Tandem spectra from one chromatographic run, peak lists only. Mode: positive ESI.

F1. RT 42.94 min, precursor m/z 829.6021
LARGE, >50%: 829.602
MEDIUM, 15-50%: 244.162	269.021	287.003	371.159	371.211	374.241	409.279	430.530	499.305	690.026	717.962	734.858	765.538	825.574	826.593	827.402
SMALL, <15%: 193.049	243.066	257.058	357.157	755.555

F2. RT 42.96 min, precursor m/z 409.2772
LARGE, >50%: 409.275
SMALL, <15%: 83.104	105.039	117.040	134.100	184.078	193.122	211.129	237.054	264.263	301.164	311.201	315.150	315.708	360.321	371.162	371.208	372.161	393.398	406.329	407.276	407.345

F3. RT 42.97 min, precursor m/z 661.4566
LARGE, >50%: 661.451
MEDIUM, 15-50%: 185.137	301.727	327.215	341.316	533.419	658.598	659.456
SMALL, <15%: 146.118	163.957	188.101	292.148	363.803	380.233	509.472	511.296	551.345	637.542	642.458	658.428	659.202	659.374

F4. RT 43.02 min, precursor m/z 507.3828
LARGE, >50%: 371.160	507.387
MEDIUM, 15-50%: 125.136	139.036	177.139	185.895	239.208	253.147	256.834	306.182	361.307	373.166	437.187	439.202	444.101	465.384	503.348	503.380	504.366	504.442	505.346	505.801

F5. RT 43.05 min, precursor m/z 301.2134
LARGE, >50%: 301.212
SMALL, <15%: 53.080	134.829	141.049	143.967	172.116	212.233	235.009	236.176	241.765	248.125	254.195	271.139	284.002	295.089	299.194	299.227

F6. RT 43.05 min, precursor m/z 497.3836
LARGE, >50%: 497.377
SMALL, <15%: 122.994	137.009	139.039	189.164	218.160	225.145	258.168	272.037	277.262	357.115	373.099	374.164	389.452	398.286	409.691	421.261	427.272	433.195	455.305	458.091	477.295

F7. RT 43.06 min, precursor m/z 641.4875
LARGE, >50%: 507.135	641.478
MEDIUM, 15-50%: 158.121	205.040	214.130	227.074	297.276	335.229	371.163	372.162	440.173	440.712	503.326	508.134	571.271	575.142	579.331	603.463	638.403	639.320	639.410	639.525

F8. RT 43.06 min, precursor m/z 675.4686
LARGE, >50%: 673.454	673.616	675.465
MEDIUM, 15-50%: 153.048	169.046	175.138	233.174	235.104	282.268	301.229	314.274	329.070	346.224	473.307	495.430	503.366	523.383	606.237	607.084	617.582	672.610	673.567

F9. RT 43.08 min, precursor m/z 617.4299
LARGE, >50%: 617.421
MEDIUM, 15-50%: 615.509
SMALL, <15%: 142.950	205.092	249.075	253.248	283.114	299.096	337.048	368.338	417.371	522.318	556.282	587.635	588.971	598.397	608.054	614.339	614.481	615.528	615.546	615.568

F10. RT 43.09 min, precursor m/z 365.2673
LARGE, >50%: 301.206	365.270
MEDIUM, 15-50%: 99.026	149.021	185.126	200.142	263.239	300.150	324.328	325.156	333.280	362.957	363.154	363.241	363.285
SMALL, <15%: 223.013	290.111	299.072	306.781	314.352	363.097

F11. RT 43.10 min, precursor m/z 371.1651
LARGE, >50%: 371.164
MEDIUM, 15-50%: 301.212
SMALL, <15%: 195.096	222.749	236.212	271.123	282.793	285.022	292.069	302.216	303.219	309.130	312.922	321.901	329.193	331.098	368.431	369.152	369.191	369.304	369.393	369.436

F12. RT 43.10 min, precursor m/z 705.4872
LARGE, >50%: 213.994	299.688	313.197	346.698	358.168	442.861	650.189	687.426	703.462	703.516	703.580
MEDIUM, 15-50%: 139.032	184.131	191.145	203.117	240.922	267.116	519.382	533.389	538.484	663.448	702.448

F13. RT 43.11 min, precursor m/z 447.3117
LARGE, >50%: 447.308
MEDIUM, 15-50%: 180.990	219.213	310.706	333.251	355.085	389.225	403.227	404.838	405.303	412.151	443.347	444.298	445.204	445.319	445.391
SMALL, <15%: 157.095	373.183	379.275	407.347	440.883

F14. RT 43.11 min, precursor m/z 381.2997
LARGE, >50%: 379.186	381.298
MEDIUM, 15-50%: 74.030	130.156	158.960	162.978	175.151	250.984	268.131	270.014	287.121	318.371	346.221	355.242	363.348	378.311	379.225	379.275

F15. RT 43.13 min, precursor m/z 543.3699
LARGE, >50%: 543.367
MEDIUM, 15-50%: 134.139	139.979	157.105	162.962	202.087	263.088	301.212	313.281	353.232	405.303	409.297	409.953	410.275	417.201	479.354	487.483	523.375	540.378	541.331	541.404	541.549

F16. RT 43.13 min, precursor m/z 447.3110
LARGE, >50%: 447.310
MEDIUM, 15-50%: 243.072	380.240	401.165	445.317
SMALL, <15%: 140.853	289.154	315.669	345.163	377.268	381.296	383.104	403.204	403.355	442.020	444.244	444.330	444.359	444.848	445.196	445.333	445.346

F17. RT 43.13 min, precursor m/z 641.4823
LARGE, >50%: 639.404	641.478
MEDIUM, 15-50%: 219.136	233.764	257.099	283.259	301.209	313.306	335.222	337.264	341.313	345.186	371.152	459.310	495.358	502.002	508.234	575.172	579.329	638.447	639.201	639.497

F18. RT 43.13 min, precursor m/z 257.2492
LARGE, >50%: 257.252
MEDIUM, 15-50%: 173.149	212.124	215.066	219.219	240.126	255.158	255.189	255.736

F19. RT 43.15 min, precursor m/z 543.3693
LARGE, >50%: 543.367
MEDIUM, 15-50%: 233.075	313.281	516.793	541.370
SMALL, <15%: 122.098	125.096	145.103	205.123	207.093	287.114	289.797	310.065	359.189	367.134	376.244	465.348	469.282	500.265	500.394	506.262	541.207

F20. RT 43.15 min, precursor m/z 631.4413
LARGE, >50%: 631.440
MEDIUM, 15-50%: 159.116	195.099	213.133	247.965	261.111	263.081	320.233	328.220	340.251	461.063	548.350	590.416	611.365	626.243	628.370	628.579	628.739	629.362	629.448	629.506	629.594

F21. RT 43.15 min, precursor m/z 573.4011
LARGE, >50%: 371.164	573.398
MEDIUM, 15-50%: 115.070	137.022	223.132	251.138	263.136	267.115	270.246	351.190	358.925	389.201	390.171	418.272	439.147	469.015	515.311	519.378	569.452	570.340	570.378	571.375

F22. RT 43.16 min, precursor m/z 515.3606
LARGE, >50%: 515.363
MEDIUM, 15-50%: 124.088	125.061	130.163	195.105	269.073	276.239	340.270	345.163	353.258	447.309	448.386	495.322	512.434	513.353
SMALL, <15%: 145.861	218.160	231.129	429.317	448.308	498.359	500.341

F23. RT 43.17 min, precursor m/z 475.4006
LARGE, >50%: 475.400
MEDIUM, 15-50%: 100.878	122.010	153.003	155.017	171.014	203.239	205.109	207.102	225.118	236.093	240.114	292.944	358.210	391.309	409.275	410.273	411.276	430.946	436.056	473.105	473.341

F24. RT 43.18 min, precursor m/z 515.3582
LARGE, >50%: 175.146	371.936	447.305	513.388	513.423	513.822
MEDIUM, 15-50%: 156.868	161.021	175.104	202.122	216.137	217.147	218.148	279.176	305.191	310.222	397.263	420.494	423.374	429.309	448.407	513.290

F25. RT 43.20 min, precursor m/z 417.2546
LARGE, >50%: 321.139	350.185	373.172	376.310	377.963	414.330	415.209	415.289	415.347	417.260
MEDIUM, 15-50%: 202.129	266.311	293.135	349.181	387.226	388.303	402.278	415.177

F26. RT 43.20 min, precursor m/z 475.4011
LARGE, >50%: 475.399
MEDIUM, 15-50%: 123.045	123.089	130.160	137.009	152.898	153.001	157.020	171.015	172.015	173.117	223.120	225.108	288.038	332.225	391.315	409.266	410.300	455.350	471.133	472.161	473.348

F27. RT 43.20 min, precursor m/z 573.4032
LARGE, >50%: 573.396
MEDIUM, 15-50%: 133.100	371.161	389.237	439.155	507.140	527.277	571.063	571.434	571.534
SMALL, <15%: 151.035	254.992	270.233	287.121	321.170	374.187	375.211	431.273	450.255	474.385	507.413	569.942

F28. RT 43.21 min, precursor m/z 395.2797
LARGE, >50%: 395.274
MEDIUM, 15-50%: 145.043	150.071	226.041	283.031	329.244	379.319	380.345	381.323	393.213	393.248	393.292
SMALL, <15%: 134.095	170.996	215.095	262.256	285.029	285.063	298.306	331.151	393.127	393.338

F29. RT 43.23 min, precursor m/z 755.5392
LARGE, >50%: 753.555	755.540
MEDIUM, 15-50%: 145.897	195.011	215.092	222.129	246.883	253.163	262.115	270.158	301.192	371.158	374.734	473.283	499.297	570.683	612.513	688.479	689.487	690.048	751.467	751.556

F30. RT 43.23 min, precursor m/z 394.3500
LARGE, >50%: 394.346
MEDIUM, 15-50%: 134.099	153.048	172.114	221.117	229.018	267.034	327.227	327.748	328.226	332.856	379.353
SMALL, <15%: 102.946	124.956	135.099	211.031	253.109	268.979	284.023	285.040	349.185	391.733

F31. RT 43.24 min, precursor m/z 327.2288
LARGE, >50%: 327.226
MEDIUM, 15-50%: 304.025	312.237	325.210	325.243
SMALL, <15%: 178.848	235.931	285.210	318.123	325.275	325.340	325.652

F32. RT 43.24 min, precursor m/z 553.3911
LARGE, >50%: 301.207	313.181	550.631	553.390
MEDIUM, 15-50%: 221.119	234.053	337.202	341.225	359.216	361.239	396.233	407.187	443.297	472.165	511.355	531.377	547.675	549.483	550.364	551.352	551.468	551.635

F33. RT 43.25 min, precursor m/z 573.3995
LARGE, >50%: 573.401
MEDIUM, 15-50%: 186.134	371.160	372.170	499.296	507.136	507.180	540.836	571.048	571.381	571.450
SMALL, <15%: 170.103	265.043	272.244	301.207	323.180	389.131	439.151	491.360	493.337	512.358	536.294

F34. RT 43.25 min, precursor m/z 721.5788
LARGE, >50%: 371.160	721.578
MEDIUM, 15-50%: 165.097	233.819	253.907	352.298	397.273	461.321	513.985	591.408	685.432	685.545	717.525	717.536	718.475	718.537	718.576	718.767	719.334	719.486	719.544	719.558

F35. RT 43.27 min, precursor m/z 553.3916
LARGE, >50%: 551.629	553.390
MEDIUM, 15-50%: 139.875	188.060	214.119	239.738	252.243	275.126	282.268	293.114	298.344	301.057	301.211	313.179	313.274	341.790	442.263	519.836	535.497	550.626	551.455	551.532

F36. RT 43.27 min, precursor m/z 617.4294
LARGE, >50%: 617.426
MEDIUM, 15-50%: 115.075	445.284	447.305	515.121	540.947	553.251	614.127	614.398	615.340	615.438	615.487	615.577
SMALL, <15%: 343.259	389.248	444.352	478.161	506.687	572.408	583.396	603.590	614.354

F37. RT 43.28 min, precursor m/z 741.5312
LARGE, >50%: 373.191	741.527
MEDIUM, 15-50%: 147.110	195.099	209.125	246.146	251.164	286.994	291.859	306.203	312.697	315.874	336.399	354.272	376.213	401.165	411.941	430.051	489.301	543.016	704.943	737.488

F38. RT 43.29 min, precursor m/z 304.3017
LARGE, >50%: 304.300
MEDIUM, 15-50%: 91.070	212.232	302.211
SMALL, <15%: 254.059

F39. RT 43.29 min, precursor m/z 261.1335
LARGE, >50%: 261.133
SMALL, <15%: 132.990	135.099	189.084	207.013	214.087	218.154	242.765	259.109

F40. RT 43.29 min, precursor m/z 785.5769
LARGE, >50%: 184.073
MEDIUM, 15-50%: 785.579
SMALL, <15%: 118.152	146.984	231.153	239.233	261.081	277.755	311.207	315.337	319.948	371.162	439.014	441.233	481.332	614.420	715.921	781.543	782.570	783.572	783.627	783.725

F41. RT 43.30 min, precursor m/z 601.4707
LARGE, >50%: 113.061	179.005	201.761	235.092	250.175	301.208	327.224	328.223	378.295	390.068	465.219	493.305	515.748	532.349	535.658	538.373	598.392	598.884	599.312	599.510	599.898	601.464

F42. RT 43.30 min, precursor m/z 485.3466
LARGE, >50%: 485.346
MEDIUM, 15-50%: 149.010	153.011	157.055	189.024	216.140	229.083	338.273	343.141	385.230	385.267	411.198	441.293	463.291	470.317	482.266	482.297	482.345	482.458	483.316	483.369	483.414

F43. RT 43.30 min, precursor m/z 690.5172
LARGE, >50%: 690.507
MEDIUM, 15-50%: 219.157	238.812	310.201	321.234	350.214	353.225	420.278	444.197	509.485	522.651	547.591	591.441	654.430	657.910	673.531	687.440	687.493	687.572	688.004	688.513	688.980

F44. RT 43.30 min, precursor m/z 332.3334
LARGE, >50%: 332.335
MEDIUM, 15-50%: 123.005	180.060	240.264	241.261	265.143	284.072	291.108	291.196	306.833	307.095	330.184
SMALL, <15%: 267.832

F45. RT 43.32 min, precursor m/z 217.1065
LARGE, >50%: 217.106
MEDIUM, 15-50%: 216.128
SMALL, <15%: 216.178	217.071	217.273

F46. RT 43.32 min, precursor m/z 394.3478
LARGE, >50%: 327.225	394.349
MEDIUM, 15-50%: 152.141	325.806	328.220	335.229	346.368	366.908
SMALL, <15%: 106.062	138.114	176.036	225.025	227.140	264.260	277.040	295.218	349.176	371.165	379.189	379.294	383.142	392.279

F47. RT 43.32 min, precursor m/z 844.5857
LARGE, >50%: 844.581
MEDIUM, 15-50%: 157.077	267.035	277.179	297.190	325.225	339.892	355.066	371.160	371.207	462.298	499.171	517.294	543.382	559.358	703.491	784.490	841.565	841.604	841.687	842.552	842.603

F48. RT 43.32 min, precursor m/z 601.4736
LARGE, >50%: 601.467
MEDIUM, 15-50%: 179.002	183.145	216.971	228.999	233.123	235.095	253.843	301.032	311.292	313.284	327.240	328.281	356.225	471.387	542.279	598.398	599.277	599.344	599.473	599.599	599.887

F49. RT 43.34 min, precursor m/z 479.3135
LARGE, >50%: 479.315
MEDIUM, 15-50%: 106.976	118.051	121.013	122.019	130.906	139.007	153.006	173.007	242.062	275.265	295.164	340.732	371.164	437.353	445.468	453.747	459.314	475.802	477.232	477.398	477.574

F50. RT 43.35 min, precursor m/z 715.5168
LARGE, >50%: 371.157	713.519	715.514
MEDIUM, 15-50%: 95.088	219.160	230.162	272.169	317.187	331.206	428.757	467.294	469.795	476.423	562.322	613.479	647.559	683.552	699.535	709.338	711.520	712.821	713.427

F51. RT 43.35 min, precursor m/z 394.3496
LARGE, >50%: 327.228	379.320	394.349
MEDIUM, 15-50%: 134.098	138.065	151.123	160.826	175.080	249.266	255.243	322.301	328.234	335.189	375.207	377.291	392.209	392.283
SMALL, <15%: 253.008	295.222	322.262	323.266	382.442

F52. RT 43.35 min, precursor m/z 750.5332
LARGE, >50%: 750.525
MEDIUM, 15-50%: 133.100	168.121	191.126	288.846	365.174	397.286	405.316	407.315	439.265	491.333	537.387	566.414	578.515	677.486	682.444	729.304	731.341	747.536	747.563	748.519	748.598

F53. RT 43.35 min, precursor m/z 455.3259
LARGE, >50%: 455.330
MEDIUM, 15-50%: 156.139	358.168	371.146	372.162	411.089	413.267	425.116
SMALL, <15%: 165.084	182.158	355.733	359.121	387.132	391.299	404.991	411.263	435.147	438.165	453.230	453.294	453.358	453.734

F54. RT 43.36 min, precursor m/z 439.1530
LARGE, >50%: 371.163
MEDIUM, 15-50%: 135.090	174.108	203.120	242.279	323.212	325.160	335.309	349.162	350.274	368.274	371.238	371.288	372.167	373.157	374.457	435.297	437.349	437.376	439.157
SMALL, <15%: 399.303	406.220

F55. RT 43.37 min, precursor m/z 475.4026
LARGE, >50%: 172.024	472.342	473.103	473.342
MEDIUM, 15-50%: 104.978	116.052	121.012	137.011	137.027	154.004	171.017	194.081	225.115	266.213	309.106	318.130	364.099	457.279	457.392	472.286	473.285	473.430

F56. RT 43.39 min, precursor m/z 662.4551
LARGE, >50%: 662.457
MEDIUM, 15-50%: 135.039	151.079	230.162	239.230	246.170	268.825	282.081	374.183	380.873	383.322	439.202	461.300	486.662	495.264	592.336	628.395	659.466	659.513	660.432	660.495	660.554

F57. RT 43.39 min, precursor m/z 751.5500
LARGE, >50%: 749.517	751.550
MEDIUM, 15-50%: 103.075	115.075	133.102	204.984	221.123	246.146	257.140	284.982	319.206	347.188	407.302	423.315	521.333	536.413	635.505	660.515	706.422	747.523	748.507	749.390

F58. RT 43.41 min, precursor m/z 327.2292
LARGE, >50%: 327.227
SMALL, <15%: 131.097	200.960	212.118	217.039	230.905	248.310	266.260	268.268	307.085	310.205	321.844	325.110	325.176	325.225	325.255	325.289

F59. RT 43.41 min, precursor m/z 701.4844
LARGE, >50%: 701.481
SMALL, <15%: 197.091	226.942	259.125	273.193	274.187	289.197	306.280	339.195	394.330	453.493	480.050	514.358	547.358	561.445	583.189	632.434	652.605	659.554	697.523	699.433	699.552

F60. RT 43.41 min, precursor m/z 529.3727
LARGE, >50%: 529.370
MEDIUM, 15-50%: 527.338
SMALL, <15%: 155.102	174.089	175.156	179.108	195.096	202.095	232.131	233.071	235.174	393.304	397.211	413.173	464.199	465.378	486.429	491.443	526.386	526.528	527.389	527.493

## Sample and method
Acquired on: maXis
Dose: 2 mg per 100 uL
Material: plant feed
Run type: medium control
Title: Autism MIA mouse model 20140808
